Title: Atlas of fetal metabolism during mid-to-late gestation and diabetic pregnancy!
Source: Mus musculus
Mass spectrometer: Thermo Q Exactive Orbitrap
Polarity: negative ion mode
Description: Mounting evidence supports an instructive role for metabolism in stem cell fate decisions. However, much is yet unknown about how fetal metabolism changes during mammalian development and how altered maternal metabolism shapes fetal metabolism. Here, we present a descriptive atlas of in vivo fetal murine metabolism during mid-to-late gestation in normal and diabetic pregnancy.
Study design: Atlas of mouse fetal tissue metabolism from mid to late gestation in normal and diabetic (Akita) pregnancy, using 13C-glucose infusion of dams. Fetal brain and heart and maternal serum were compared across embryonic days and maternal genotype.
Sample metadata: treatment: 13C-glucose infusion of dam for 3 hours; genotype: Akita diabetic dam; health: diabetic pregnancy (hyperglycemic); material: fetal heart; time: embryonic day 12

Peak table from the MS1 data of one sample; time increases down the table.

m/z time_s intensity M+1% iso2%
341.041 785 1.7e4 - -
291.086 785 1.4e4 - -
355.054 785 1.2e4 - -
400.995 785 1.1e4 - -
365.190 785 1.1e4 - -
146.986 785 9.5e3 - -
209.008 789 6.2e4 - -
137.989 792 1.2e4 - -
317.872 795 3.0e4 - -
264.942 795 1.1e4 - -
153.065 799 1.3e4 - -
197.956 802 2.7e4 - -
219.938 813 2.0e4 - -
360.886 813 1.2e4 - -
398.206 813 1.0e4 - -
100.021 813 9.8e3 - -
94.991 816 1.6e5 - -
209.100 816 7.4e4 - -
183.030 816 5.1e4 - -
249.093 816 1.9e4 - -
307.078 816 1.5e4 - -
293.083 816 1.4e4 - -
225.003 819 8.1e4 - -
182.896 819 4.4e4 - -
315.065 819 1.6e4 - -
196.927 819 1.3e4 - -
209.089 819 1.3e4 - -
285.096 819 1.2e4 - -
180.988 819 1.0e4 - -
184.935 823 2.7e4 - -
275.934 823 1.0e4 - -
241.993 826 4.3e4 - -
182.946 826 3.9e4 - -
184.943 826 1.3e4 - -
257.923 826 9.2e3 - -
182.935 830 9.1e4 - -
258.003 830 1.9e4 - -
336.897 830 1.1e4 - -
182.954 833 1.2e5 - -
184.952 833 3.7e4 - -
240.895 833 2.2e4 - -
146.919 833 1.9e4 - -
320.851 833 1.8e4 - -
316.830 833 1.7e4 - -
342.863 833 1.5e4 - -
378.841 833 1.5e4 - -
340.845 833 1.0e4 - -
118.941 837 1.1e5 - -
282.854 837 1.0e5 - -
322.846 837 3.7e4 - -
471.959 837 3.4e4 - -
358.849 837 3.0e4 - -
280.859 837 2.7e4 - -
380.830 837 2.2e4 - -
300.852 837 2.2e4 - -
493.941 837 1.9e4 - -
276.846 837 1.7e4 - -
402.812 837 1.6e4 - -
123.945 837 1.5e4 - -
294.848 837 1.4e4 - -
278.870 837 1.3e4 - -
196.902 837 9.7e3 - -
182.980 840 3.8e4 - -
137.939 840 3.2e4 - -
388.818 840 2.1e4 - -
298.828 840 1.2e4 - -
184.977 840 1.1e4 - -
276.837 840 9.7e3 - -
182.992 844 4.6e4 - -
235.952 844 1.7e4 - -
168.057 844 1.0e4 - -
182.955 847 1.3e5 - -
126.054 847 9.9e3 - -
94.991 850 2.1e5 - -
252.998 850 4.6e4 - -
174.916 850 1.5e4 - -
280.881 854 9.5e3 - -
158.924 857 1.7e5 - -
183.027 857 6.8e4 - -
178.914 857 2.5e4 - -
358.836 857 2.3e4 - -
380.818 857 2.1e4 - -
186.903 857 2.0e4 - -
460.798 857 1.7e4 - -
529.943 857 1.7e4 - -
360.825 857 1.4e4 - -
356.803 857 1.3e4 - -
416.832 857 1.3e4 - -
356.813 857 1.2e4 - -
197.894 857 1.2e4 - -
573.907 857 1.2e4 - -
424.794 857 1.0e4 - -
402.800 857 9.9e3 - -
340.838 861 2.1e5 - -
362.820 861 7.6e4 - -
384.802 861 3.6e4 - -
184.986 861 2.8e4 - -
182.942 861 2.5e4 - -
551.925 861 2.5e4 - -
438.815 861 2.4e4 - -
